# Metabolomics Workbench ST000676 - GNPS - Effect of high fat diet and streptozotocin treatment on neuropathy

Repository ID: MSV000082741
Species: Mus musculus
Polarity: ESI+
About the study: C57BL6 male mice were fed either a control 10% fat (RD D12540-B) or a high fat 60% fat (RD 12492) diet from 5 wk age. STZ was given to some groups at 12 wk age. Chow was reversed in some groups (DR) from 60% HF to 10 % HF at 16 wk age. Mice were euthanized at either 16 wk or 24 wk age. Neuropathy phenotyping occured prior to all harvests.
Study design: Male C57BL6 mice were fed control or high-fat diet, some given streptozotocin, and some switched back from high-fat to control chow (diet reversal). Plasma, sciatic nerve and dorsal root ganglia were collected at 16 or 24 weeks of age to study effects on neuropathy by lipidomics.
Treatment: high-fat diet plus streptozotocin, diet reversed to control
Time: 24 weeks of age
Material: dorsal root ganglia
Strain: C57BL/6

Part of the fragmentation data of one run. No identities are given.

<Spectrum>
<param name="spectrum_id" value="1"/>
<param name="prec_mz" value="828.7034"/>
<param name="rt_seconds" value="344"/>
<mass>298.347</mass>
<i>100</i>
</Spectrum>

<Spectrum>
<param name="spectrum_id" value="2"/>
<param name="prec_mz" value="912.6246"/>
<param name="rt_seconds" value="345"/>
<mass>184.069 298.339 471.395 651.524 651.554 652.543 727.570 793.462 854.572 854.656</mass>
<i>5 3 4 4 7 69 77 4 100 3</i>
</Spectrum>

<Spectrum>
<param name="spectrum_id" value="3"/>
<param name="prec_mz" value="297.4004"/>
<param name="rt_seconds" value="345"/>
<mass>121.029 122.032 149.023 150.026 205.084 205.094 206.088 279.153 279.246 280.163</mass>
<i>2 3 100 81 3 3 24 2 2 33</i>
</Spectrum>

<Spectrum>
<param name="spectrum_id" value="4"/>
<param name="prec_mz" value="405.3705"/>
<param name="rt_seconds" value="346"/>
<mass>209.148 251.197 293.247 298.346 405.370</mass>
<i>3 11 22 2 100</i>
</Spectrum>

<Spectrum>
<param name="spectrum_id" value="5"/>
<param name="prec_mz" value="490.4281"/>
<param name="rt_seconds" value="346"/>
<mass>282.314 298.348 299.351 324.325 472.418 490.426</mass>
<i>39 2 4 12 88 100</i>
</Spectrum>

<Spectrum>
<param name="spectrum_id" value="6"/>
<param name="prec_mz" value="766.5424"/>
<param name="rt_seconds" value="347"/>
<mass>298.349 421.280 577.521 579.515 581.522 623.507 625.524 725.570 749.528 766.547</mass>
<i>25 2 71 2 2 46 20 4 15 100</i>
</Spectrum>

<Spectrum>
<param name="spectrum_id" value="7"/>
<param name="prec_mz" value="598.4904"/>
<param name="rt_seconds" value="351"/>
<mass>122.028 298.344 311.260 314.244 314.260 342.246 360.259 563.473 581.485 598.490</mass>
<i>7 3 3 3 7 29 30 4 4 100</i>
</Spectrum>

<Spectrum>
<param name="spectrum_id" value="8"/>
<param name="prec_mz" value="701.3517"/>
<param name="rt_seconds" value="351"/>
<mass>184.073 298.345 575.506</mass>
<i>19 2 100</i>
</Spectrum>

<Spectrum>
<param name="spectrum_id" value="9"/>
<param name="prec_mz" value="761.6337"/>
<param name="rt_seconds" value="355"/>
<mass>184.072 185.076 576.506 577.523 620.532 703.576</mass>
<i>35 3 7 4 5 100</i>
</Spectrum>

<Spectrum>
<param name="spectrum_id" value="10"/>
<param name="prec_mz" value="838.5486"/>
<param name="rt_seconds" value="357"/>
<mass>651.533 652.542 653.549 697.521 838.549</mass>
<i>4 6 76 66 100</i>
</Spectrum>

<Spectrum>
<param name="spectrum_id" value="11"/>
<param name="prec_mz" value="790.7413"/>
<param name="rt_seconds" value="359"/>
<mass>369.352 404.391 603.536 604.540 605.543 649.509</mass>
<i>12 5 17 23 100 3</i>
</Spectrum>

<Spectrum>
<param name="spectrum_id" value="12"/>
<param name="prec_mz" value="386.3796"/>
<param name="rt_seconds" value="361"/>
<mass>135.116 147.116 161.131 175.148 243.213 282.316 284.332 300.328 368.391 369.353</mass>
<i>3 5 4 3 3 15 26 22 39 100</i>
</Spectrum>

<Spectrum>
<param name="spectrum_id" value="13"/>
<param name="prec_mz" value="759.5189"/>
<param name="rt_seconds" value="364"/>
<mass>184.071 544.515 562.494 562.514 562.539 580.532 724.573 724.608 742.575 742.623</mass>
<i>68 44 17 8 24 24 100 23 97 30</i>
</Spectrum>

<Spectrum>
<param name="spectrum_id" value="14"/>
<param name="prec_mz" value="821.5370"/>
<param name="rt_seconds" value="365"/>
<mass>184.071 338.292 339.313 385.275 386.277 604.549 678.549 733.546 734.557 755.551</mass>
<i>41 14 23 82 90 16 17 26 100 13</i>
</Spectrum>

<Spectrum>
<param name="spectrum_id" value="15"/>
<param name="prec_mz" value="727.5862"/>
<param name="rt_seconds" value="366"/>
<mass>340.292 388.268 389.269 522.521 544.506 586.498 601.519 668.504 710.579 710.651</mass>
<i>8 6 3 5 54 9 15 100 3 3</i>
</Spectrum>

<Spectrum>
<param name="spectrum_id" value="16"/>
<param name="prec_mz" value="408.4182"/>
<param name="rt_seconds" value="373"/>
<mass>83.050 149.024 167.033 261.152 279.164 282.319 326.332 326.348 391.286 408.420</mass>
<i>4 25 4 2 4 2 2 5 17 100</i>
</Spectrum>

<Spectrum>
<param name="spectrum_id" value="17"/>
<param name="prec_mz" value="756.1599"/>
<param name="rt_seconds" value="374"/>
<mass>184.072 264.271 550.491 558.568 576.579 615.532 615.548 627.527 738.625 754.545</mass>
<i>35 31 8 11 48 8 9 21 100 8</i>
</Spectrum>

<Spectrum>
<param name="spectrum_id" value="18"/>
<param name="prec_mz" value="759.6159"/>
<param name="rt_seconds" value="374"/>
<mass>86.097 125.000 184.073 185.076 757.154</mass>
<i>3 6 100 41 12</i>
</Spectrum>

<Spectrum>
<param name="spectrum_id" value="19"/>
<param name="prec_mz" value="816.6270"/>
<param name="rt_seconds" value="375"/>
<mass>184.073 630.557 631.559 758.574 816.621</mass>
<i>12 2 12 100 28</i>
</Spectrum>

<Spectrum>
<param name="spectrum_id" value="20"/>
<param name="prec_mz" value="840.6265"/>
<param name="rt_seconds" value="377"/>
<mass>184.072 655.568 699.537 782.573</mass>
<i>3 25 100 23</i>
</Spectrum>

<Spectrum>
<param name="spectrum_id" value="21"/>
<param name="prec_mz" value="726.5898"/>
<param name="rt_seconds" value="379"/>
<mass>250.254 262.254 280.264 528.517 530.533 546.528 564.538 708.583 726.592</mass>
<i>2 30 3 14 2 44 7 100 47</i>
</Spectrum>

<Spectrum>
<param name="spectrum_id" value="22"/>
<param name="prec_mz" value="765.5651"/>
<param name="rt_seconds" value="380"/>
<mass>579.538 580.539 623.508 624.510 748.557</mass>
<i>18 29 8 100 2</i>
</Spectrum>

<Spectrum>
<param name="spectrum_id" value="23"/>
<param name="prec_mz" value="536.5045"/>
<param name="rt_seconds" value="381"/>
<mass>250.253 262.254 264.272 280.265 488.492 500.487 518.496 536.508</mass>
<i>5 62 2 8 2 10 100 26</i>
</Spectrum>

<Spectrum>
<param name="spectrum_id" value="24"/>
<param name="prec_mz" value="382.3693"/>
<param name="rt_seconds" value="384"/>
<mass>115.079 282.317 312.316 312.326 312.345 322.343 322.360 340.349 340.366 382.370</mass>
<i>2 53 2 6 3 3 3 12 7 100</i>
</Spectrum>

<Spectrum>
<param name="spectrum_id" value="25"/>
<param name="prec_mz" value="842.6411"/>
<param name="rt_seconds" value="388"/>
<mass>184.072 656.570 657.575 701.544 784.589 842.633</mass>
<i>11 2 13 3 100 33</i>
</Spectrum>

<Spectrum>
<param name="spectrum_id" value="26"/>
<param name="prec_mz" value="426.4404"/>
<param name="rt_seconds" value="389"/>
<mass>59.063 62.059 285.240 285.260 338.385 354.362 368.384 368.402 409.422 426.435</mass>
<i>22 3 15 13 8 10 18 12 22 100</i>
</Spectrum>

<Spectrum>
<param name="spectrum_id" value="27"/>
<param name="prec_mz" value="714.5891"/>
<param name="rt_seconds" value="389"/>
<mass>250.253 264.269 282.276 516.516 534.528 552.539 573.500 599.507 696.579 714.594</mass>
<i>9 20 3 9 35 7 2 8 100 69</i>
</Spectrum>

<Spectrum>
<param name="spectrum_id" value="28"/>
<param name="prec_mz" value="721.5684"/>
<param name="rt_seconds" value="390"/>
<mass>184.073 185.075 285.244 286.247 313.271 314.277 523.472 524.479 542.491 721.578</mass>
<i>12 4 6 4 6 5 5 19 6 100</i>
</Spectrum>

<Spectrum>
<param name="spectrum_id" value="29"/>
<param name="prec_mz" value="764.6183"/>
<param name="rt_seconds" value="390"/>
<mass>164.006 184.073 579.537 601.526 623.506 706.544 721.482 747.625 764.616</mass>
<i>2 16 70 3 68 3 6 1 100</i>
</Spectrum>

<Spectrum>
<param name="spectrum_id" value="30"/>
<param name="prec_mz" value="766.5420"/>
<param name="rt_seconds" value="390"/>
<mass>184.073 339.290 625.520 766.546</mass>
<i>6 12 100 58</i>
</Spectrum>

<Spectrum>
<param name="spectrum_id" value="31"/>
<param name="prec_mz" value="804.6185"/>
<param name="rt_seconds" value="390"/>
<mass>184.072 605.551 619.564 625.518 689.675 746.571</mass>
<i>9 100 5 3 3 67</i>
</Spectrum>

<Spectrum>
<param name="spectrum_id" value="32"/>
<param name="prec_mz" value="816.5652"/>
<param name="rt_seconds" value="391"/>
<mass>184.073 631.568 675.538 758.573 816.576</mass>
<i>6 67 43 5 100</i>
</Spectrum>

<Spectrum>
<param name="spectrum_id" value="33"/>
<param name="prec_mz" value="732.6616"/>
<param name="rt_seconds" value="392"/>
<mass>86.097 125.000 184.073 185.075 714.603 730.271</mass>
<i>3 8 100 45 17 8</i>
</Spectrum>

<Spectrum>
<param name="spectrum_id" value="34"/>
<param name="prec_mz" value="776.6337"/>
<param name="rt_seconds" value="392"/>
<mass>184.072 389.299 391.297 591.536 635.530 718.576 758.554</mass>
<i>41 2 2 81 6 100 7</i>
</Spectrum>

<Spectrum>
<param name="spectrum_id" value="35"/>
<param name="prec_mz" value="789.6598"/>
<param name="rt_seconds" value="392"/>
<mass>184.073 603.539 604.539 605.552 731.607</mass>
<i>19 9 100 23 96</i>
</Spectrum>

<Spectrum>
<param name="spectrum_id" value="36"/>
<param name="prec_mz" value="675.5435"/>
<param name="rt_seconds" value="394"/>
<mass>285.243 286.246 311.259 312.262 364.262 365.264 390.275 391.281 534.496 657.518</mass>
<i>100 87 72 72 36 37 56 60 98 10</i>
</Spectrum>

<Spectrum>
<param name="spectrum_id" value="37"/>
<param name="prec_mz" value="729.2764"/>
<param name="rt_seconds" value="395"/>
<mass>184.075 264.271 265.271 266.274 548.536 549.544 551.556 565.541 566.551 567.555</mass>
<i>29 40 57 30 44 100 21 17 30 83</i>
</Spectrum>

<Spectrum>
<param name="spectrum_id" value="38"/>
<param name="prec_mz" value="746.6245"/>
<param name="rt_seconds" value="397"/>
<mass>184.073 311.259 313.275 547.533 548.528 549.488 565.540 566.540 567.498 728.596</mass>
<i>52 27 48 8 27 72 8 26 22 100</i>
</Spectrum>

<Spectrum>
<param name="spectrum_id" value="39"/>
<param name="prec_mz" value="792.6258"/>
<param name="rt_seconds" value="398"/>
<mass>184.073 365.305 605.551 606.555 607.559 651.536 734.570</mass>
<i>52 3 16 20 100 52 43</i>
</Spectrum>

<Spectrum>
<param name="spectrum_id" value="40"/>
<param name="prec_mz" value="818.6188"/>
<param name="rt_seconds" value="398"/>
<mass>184.072 633.576 677.551 760.589 818.616</mass>
<i>17 4 5 100 61</i>
</Spectrum>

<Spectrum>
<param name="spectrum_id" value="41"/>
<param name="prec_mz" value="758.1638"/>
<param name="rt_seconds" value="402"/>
<mass>124.998 184.072 185.076 733.630 740.613 755.605 756.559</mass>
<i>2 100 6 2 2 2 3</i>
</Spectrum>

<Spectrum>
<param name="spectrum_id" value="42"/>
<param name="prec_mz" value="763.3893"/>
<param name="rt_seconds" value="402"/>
<mass>124.999 184.073 185.076 186.077 187.079 761.152</mass>
<i>3 100 40 29 4 5</i>
</Spectrum>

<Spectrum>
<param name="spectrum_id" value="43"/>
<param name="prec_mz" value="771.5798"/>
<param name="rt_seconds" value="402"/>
<mass>184.072 262.253 263.255 572.538 573.544 590.551 591.550 723.491 753.609 760.582</mass>
<i>18 9 7 5 28 6 34 7 100 58</i>
</Spectrum>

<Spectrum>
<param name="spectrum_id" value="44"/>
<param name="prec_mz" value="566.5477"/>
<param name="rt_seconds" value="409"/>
<mass>252.267 264.268 282.277 284.291 518.532 530.531 534.575 548.545 566.552</mass>
<i>6 64 7 3 5 10 6 100 75</i>
</Spectrum>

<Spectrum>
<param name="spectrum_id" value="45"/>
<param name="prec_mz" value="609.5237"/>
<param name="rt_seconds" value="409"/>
<mass>161.141 203.183 262.254 497.266 551.544 551.569 553.329 573.554 591.568 609.521</mass>
<i>2 2 8 8 1 3 4 1 22 100</i>
</Spectrum>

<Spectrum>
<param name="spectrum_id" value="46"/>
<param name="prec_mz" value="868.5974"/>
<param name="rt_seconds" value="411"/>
<mass>184.073 683.601 727.571 810.606</mass>
<i>9 37 10 100</i>
</Spectrum>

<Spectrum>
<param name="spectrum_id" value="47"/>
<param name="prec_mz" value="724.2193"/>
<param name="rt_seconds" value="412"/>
<mass>157.099 171.122 203.177 266.283 279.271 279.287 361.276 364.262 583.513 583.539</mass>
<i>5 4 3 11 6 4 100 49 29 9</i>
</Spectrum>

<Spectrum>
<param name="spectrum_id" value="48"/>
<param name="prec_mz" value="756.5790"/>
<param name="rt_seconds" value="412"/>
<mass>184.073 262.254 263.256 264.261 558.553 575.560 576.565 594.581 615.536 738.616</mass>
<i>17 11 9 5 7 8 32 10 42 100</i>
</Spectrum>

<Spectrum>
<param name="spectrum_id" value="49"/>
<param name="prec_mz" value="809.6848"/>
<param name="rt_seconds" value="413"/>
<mass>124.999 184.073 626.525 750.519 791.642 807.067</mass>
<i>2 100 6 9 4 3</i>
</Spectrum>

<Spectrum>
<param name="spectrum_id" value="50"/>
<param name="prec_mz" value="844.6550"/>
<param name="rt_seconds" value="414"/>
<mass>184.073 659.601 703.569 786.606</mass>
<i>12 33 20 100</i>
</Spectrum>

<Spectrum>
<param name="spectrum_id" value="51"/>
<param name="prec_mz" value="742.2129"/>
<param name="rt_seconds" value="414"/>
<mass>265.275 341.298 561.525 562.548 579.549 580.571 601.517 603.536 627.532 725.508</mass>
<i>11 19 10 22 10 10 100 11 54 18</i>
</Spectrum>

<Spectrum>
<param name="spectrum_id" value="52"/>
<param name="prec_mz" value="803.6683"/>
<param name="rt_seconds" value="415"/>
<mass>184.072 465.353 603.535 604.541 651.546 662.549 744.559 745.565 785.645 786.667</mass>
<i>94 8 45 100 10 14 41 91 8 12</i>
</Spectrum>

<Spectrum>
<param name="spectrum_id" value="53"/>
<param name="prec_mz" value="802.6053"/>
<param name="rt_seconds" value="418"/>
<mass>184.074 387.289 389.301 413.306 415.324 522.362 603.537 661.556 744.591 802.599</mass>
<i>6 2 2 5 5 2 11 5 33 100</i>
</Spectrum>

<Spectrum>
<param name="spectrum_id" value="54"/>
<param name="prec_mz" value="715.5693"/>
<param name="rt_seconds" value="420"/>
<mass>325.274 326.279 339.289 340.293 376.263 377.265 390.278 391.280 552.508 574.528</mass>
<i>37 36 100 100 45 41 20 21 19 87</i>
</Spectrum>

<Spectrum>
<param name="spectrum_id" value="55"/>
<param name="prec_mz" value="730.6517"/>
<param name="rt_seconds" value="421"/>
<mass>266.283 284.295 302.305 532.546 550.557 568.568 712.608</mass>
<i>3 10 2 3 66 100 2</i>
</Spectrum>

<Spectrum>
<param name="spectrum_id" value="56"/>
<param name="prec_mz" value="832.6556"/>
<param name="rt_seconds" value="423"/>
<mass>184.073 774.603 832.646</mass>
<i>13 100 41</i>
</Spectrum>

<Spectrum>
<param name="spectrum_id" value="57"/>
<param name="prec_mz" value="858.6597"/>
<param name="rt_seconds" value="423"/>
<mass>184.070 659.601 675.535 771.591 798.539 799.523 800.591 800.624 840.663 858.661</mass>
<i>26 76 31 17 17 26 18 69 28 100</i>
</Spectrum>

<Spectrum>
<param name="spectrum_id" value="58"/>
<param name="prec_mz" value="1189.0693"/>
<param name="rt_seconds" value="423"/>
<mass>289.154 937.122 1050.201 1087.346 1087.685 1120.365 1120.706 1178.047 1183.383 1183.726</mass>
<i>8 7 6 8 6 25 31 8 98 100</i>
</Spectrum>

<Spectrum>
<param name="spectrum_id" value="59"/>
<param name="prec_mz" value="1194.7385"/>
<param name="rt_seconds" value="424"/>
<mass>289.151 937.111 1087.686 1120.363 1120.697 1178.054 1183.391 1183.727 1189.065 1189.405</mass>
<i>8 10 11 32 33 11 76 100 12 16</i>
</Spectrum>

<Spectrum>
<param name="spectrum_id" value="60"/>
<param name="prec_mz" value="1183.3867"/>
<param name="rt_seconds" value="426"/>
<mass>289.147 887.591 937.095 1050.203 1120.367 1120.695 1124.199 1173.256 1173.297 1183.389</mass>
<i>10 16 10 12 29 58 12 10 10 100</i>
</Spectrum>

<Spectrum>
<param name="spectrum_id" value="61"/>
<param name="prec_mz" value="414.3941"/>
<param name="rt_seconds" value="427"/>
<mass>58.068 338.379 396.451 414.396</mass>
<i>3 100 4 49</i>
</Spectrum>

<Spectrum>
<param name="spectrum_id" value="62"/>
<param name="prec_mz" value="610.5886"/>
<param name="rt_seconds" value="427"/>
<mass>59.063 252.272 264.269 312.258 338.278 534.527 574.552 575.499 592.566 610.590</mass>
<i>16 2 8 2 2 4 6 6 17 100</i>
</Spectrum>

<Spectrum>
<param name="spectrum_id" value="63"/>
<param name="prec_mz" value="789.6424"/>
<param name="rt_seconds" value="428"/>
<mass>184.073 264.269 339.291 574.558 592.570 604.541 702.544 754.621 772.630 789.634</mass>
<i>9 10 5 21 24 8 17 100 59 96</i>
</Spectrum>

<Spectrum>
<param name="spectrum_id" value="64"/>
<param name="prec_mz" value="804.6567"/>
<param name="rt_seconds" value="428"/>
<mass>184.073 619.574 703.541 703.572 746.605 804.660</mass>
<i>12 3 4 3 100 21</i>
</Spectrum>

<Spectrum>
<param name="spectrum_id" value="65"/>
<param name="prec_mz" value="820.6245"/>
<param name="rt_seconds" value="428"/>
<mass>184.073 635.589 679.568 762.603 820.628</mass>
<i>20 5 9 72 100</i>
</Spectrum>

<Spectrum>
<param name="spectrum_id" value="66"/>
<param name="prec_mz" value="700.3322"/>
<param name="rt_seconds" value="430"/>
<mass>264.276 311.259 313.271 339.276 390.287 537.477</mass>
<i>18 89 13 13 100 50</i>
</Spectrum>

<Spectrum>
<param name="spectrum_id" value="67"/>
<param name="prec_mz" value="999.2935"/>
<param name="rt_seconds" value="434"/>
<mass>355.071 371.102 372.110 429.082 430.095 445.141 446.129 964.244 964.282 999.297</mass>
<i>34 16 11 10 10 10 24 37 11 100</i>
</Spectrum>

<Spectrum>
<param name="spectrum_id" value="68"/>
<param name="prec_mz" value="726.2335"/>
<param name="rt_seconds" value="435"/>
<mass>335.259 337.277 339.290 363.292 388.264 390.280 462.305 585.528 587.537 683.488</mass>
<i>10 30 100 12 62 28 24 34 16 35</i>
</Spectrum>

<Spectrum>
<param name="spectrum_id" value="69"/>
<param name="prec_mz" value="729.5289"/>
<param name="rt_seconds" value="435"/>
<mass>292.300 339.289 340.293 390.277 391.281 462.299 463.303 587.541 588.544 711.554</mass>
<i>7 100 97 88 87 13 16 11 94 16</i>
</Spectrum>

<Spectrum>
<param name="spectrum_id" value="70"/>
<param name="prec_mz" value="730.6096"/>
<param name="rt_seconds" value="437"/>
<mass>339.290 340.294 341.297 390.278 391.282 392.285 463.300 588.544 589.553 712.554</mass>
<i>53 81 48 26 43 33 7 8 100 8</i>
</Spectrum>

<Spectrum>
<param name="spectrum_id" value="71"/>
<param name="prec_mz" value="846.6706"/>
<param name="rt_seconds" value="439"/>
<mass>184.073 661.608 788.620 846.666</mass>
<i>11 3 100 28</i>
</Spectrum>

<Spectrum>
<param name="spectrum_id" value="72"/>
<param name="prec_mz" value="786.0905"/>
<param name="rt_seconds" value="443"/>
<mass>124.998 184.073 264.269 605.606 606.582 767.654 768.639</mass>
<i>3 100 2 3 5 10 15</i>
</Spectrum>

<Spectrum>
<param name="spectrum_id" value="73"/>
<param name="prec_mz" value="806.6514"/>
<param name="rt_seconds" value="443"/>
<mass>184.073 262.252 264.269 416.325 614.587 626.588 628.607 644.600 665.590 806.663</mass>
<i>11 2 3 1 2 13 2 4 2 100</i>
</Spectrum>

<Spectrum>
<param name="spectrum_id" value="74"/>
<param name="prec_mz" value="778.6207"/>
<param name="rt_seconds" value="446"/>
<mass>184.072 307.301 361.274 387.290 389.303 390.277 392.294 510.305 637.557 760.582</mass>
<i>4 4 5 100 16 9 46 6 45 4</i>
</Spectrum>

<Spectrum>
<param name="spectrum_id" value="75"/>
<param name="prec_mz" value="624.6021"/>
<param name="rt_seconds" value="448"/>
<mass>59.062 250.253 252.269 264.270 282.286 353.269 576.558 588.573 606.581 624.607</mass>
<i>11 3 4 21 4 6 4 28 72 100</i>
</Spectrum>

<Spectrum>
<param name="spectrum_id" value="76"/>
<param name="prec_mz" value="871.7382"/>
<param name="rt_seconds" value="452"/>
<mass>184.073 685.614 686.619 687.633 788.621 813.685 871.732</mass>
<i>13 10 100 16 6 92 16</i>
</Spectrum>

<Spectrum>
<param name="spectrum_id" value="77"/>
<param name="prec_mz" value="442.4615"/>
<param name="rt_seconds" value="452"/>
<mass>58.066 338.380 340.393 356.387 394.435 424.454 424.521 442.465</mass>
<i>1 15 28 21 1 36 1 100</i>
</Spectrum>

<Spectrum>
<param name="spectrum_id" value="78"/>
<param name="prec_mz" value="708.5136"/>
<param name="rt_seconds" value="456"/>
<mass>383.145 439.203 495.264 551.328 607.391 663.455 708.514</mass>
<i>1 3 15 18 29 57 100</i>
</Spectrum>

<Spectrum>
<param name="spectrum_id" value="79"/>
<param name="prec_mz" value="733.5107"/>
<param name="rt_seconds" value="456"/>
<mass>71.061 184.072 339.287 340.293 341.296 342.297 393.295 394.295 592.574 733.511</mass>
<i>17 12 4 8 9 5 4 4 8 100</i>
</Spectrum>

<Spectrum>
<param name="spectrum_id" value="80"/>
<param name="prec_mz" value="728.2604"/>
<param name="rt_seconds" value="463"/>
<mass>337.290 339.288 390.275 392.293 462.290 462.309 587.514 587.547 687.459 710.565</mass>
<i>4 100 55 4 4 8 9 36 7 8</i>
</Spectrum>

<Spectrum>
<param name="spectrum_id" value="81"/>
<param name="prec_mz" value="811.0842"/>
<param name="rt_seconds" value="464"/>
<mass>264.269 265.272 627.587 629.607 630.616 631.630 632.622 648.631 649.632 751.586</mass>
<i>23 21 9 12 100 15 8 81 12 13</i>
</Spectrum>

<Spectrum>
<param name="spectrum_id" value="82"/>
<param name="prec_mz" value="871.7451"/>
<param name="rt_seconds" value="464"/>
<mass>184.073 686.619 813.687 871.739</mass>
<i>17 2 100 15</i>
</Spectrum>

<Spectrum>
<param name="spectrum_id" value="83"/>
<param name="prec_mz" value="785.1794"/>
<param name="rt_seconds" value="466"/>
<mass>184.072 264.271 265.271 266.274 603.602 604.598 605.601 622.611 623.618 644.602</mass>
<i>20 39 37 15 29 100 53 55 26 15</i>
</Spectrum>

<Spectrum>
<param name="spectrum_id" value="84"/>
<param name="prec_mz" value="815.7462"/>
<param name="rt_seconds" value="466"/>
<mass>124.999 184.072 185.076 186.077 635.620 653.624 797.682 813.087</mass>
<i>3 100 36 14 3 7 10 5</i>
</Spectrum>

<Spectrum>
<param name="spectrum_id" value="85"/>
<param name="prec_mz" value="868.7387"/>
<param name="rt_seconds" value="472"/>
<mass>59.063 264.269 612.606 630.620 648.628 792.674 810.684 865.960 868.737</mass>
<i>3 4 4 14 2 34 10 1 100</i>
</Spectrum>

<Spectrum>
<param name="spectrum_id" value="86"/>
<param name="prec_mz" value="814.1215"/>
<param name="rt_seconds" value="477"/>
<mass>125.000 184.073 264.269 604.607 616.603 618.619 634.613 652.628 795.682 796.671</mass>
<i>2 77 14 6 33 4 41 4 9 100</i>
</Spectrum>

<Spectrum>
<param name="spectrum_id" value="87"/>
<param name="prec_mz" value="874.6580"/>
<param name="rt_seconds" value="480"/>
<mass>689.646 816.652 874.659</mass>
<i>100 16 56</i>
</Spectrum>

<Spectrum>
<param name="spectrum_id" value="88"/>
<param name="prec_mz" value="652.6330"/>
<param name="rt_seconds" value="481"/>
<mass>264.268 355.288 379.286 381.302 407.317 547.472 575.499 604.601 616.600 634.628</mass>
<i>13 8 7 10 8 11 6 5 10 100</i>
</Spectrum>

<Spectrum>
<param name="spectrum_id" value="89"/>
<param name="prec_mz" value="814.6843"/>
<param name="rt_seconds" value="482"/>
<mass>184.073 264.269 616.605 633.639 634.630 650.647 651.649 652.653 796.670 814.692</mass>
<i>21 9 23 10 51 6 15 51 67 100</i>
</Spectrum>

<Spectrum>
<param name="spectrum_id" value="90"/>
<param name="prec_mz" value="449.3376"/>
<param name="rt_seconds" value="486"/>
<mass>59.063 449.340</mass>
<i>51 100</i>
</Spectrum>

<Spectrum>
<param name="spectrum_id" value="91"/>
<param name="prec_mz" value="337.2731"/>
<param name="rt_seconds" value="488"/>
<mass>59.062 81.073 107.084 109.099 133.097 147.118 161.127 254.156 279.095 337.272</mass>
<i>79 4 2 2 3 2 4 5 9 100</i>
</Spectrum>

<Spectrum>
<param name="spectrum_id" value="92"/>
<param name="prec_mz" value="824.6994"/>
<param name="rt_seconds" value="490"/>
<mass>264.269 278.287 626.627 644.639 662.651 683.599 765.582 806.691 824.693</mass>
<i>16 3 11 41 5 2 4 100 86</i>
</Spectrum>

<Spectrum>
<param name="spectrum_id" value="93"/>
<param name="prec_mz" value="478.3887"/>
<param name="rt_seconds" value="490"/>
<mass>88.113 392.436 427.828 443.274</mass>
<i>100 3 17 20</i>
</Spectrum>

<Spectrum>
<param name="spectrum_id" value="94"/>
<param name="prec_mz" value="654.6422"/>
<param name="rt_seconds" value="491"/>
<mass>262.250 266.280 284.299 354.422 525.170 581.248 636.629 636.673 637.297 654.651</mass>
<i>2 2 5 3 3 15 45 2 10 100</i>
</Spectrum>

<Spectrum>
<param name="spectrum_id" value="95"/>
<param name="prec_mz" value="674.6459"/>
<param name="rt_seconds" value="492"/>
<mass>252.262 264.270 282.271 292.297 644.638 654.537 656.638 656.676 657.597 674.649</mass>
<i>3 15 2 7 14 4 34 4 2 100</i>
</Spectrum>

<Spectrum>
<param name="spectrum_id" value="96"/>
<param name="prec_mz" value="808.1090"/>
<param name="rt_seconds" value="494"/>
<mass>184.070 262.247 263.256 354.407 389.302 417.342 420.320 424.483 627.644 667.606</mass>
<i>59 19 31 55 72 100 36 24 36 45</i>
</Spectrum>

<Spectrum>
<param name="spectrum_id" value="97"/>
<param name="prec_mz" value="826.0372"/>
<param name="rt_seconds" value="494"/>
<mass>262.253 263.255 264.267 626.634 627.621 644.641 645.638 646.663 663.662 807.687</mass>
<i>10 7 2 3 10 4 36 4 3 100</i>
</Spectrum>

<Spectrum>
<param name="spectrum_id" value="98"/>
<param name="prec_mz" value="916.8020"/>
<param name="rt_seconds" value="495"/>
<mass>184.072 631.625 648.635 810.687 811.685 815.687 828.683 829.693 858.685 916.791</mass>
<i>5 6 10 33 17 11 6 7 40 100</i>
</Spectrum>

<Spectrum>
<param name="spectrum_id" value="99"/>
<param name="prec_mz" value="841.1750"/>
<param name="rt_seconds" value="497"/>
<mass>184.072 642.645 657.620 660.653 781.612 815.702 822.708 823.700 837.692 841.171</mass>
<i>87 4 4 12 14 6 41 8 5 100</i>
</Spectrum>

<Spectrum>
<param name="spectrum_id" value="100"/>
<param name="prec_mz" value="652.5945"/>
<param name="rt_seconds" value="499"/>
<mass>264.269 265.272 266.276 283.283 341.306 351.290 616.633 617.556 633.641 634.642</mass>
<i>12 17 6 2 3 2 8 11 3 100</i>
</Spectrum>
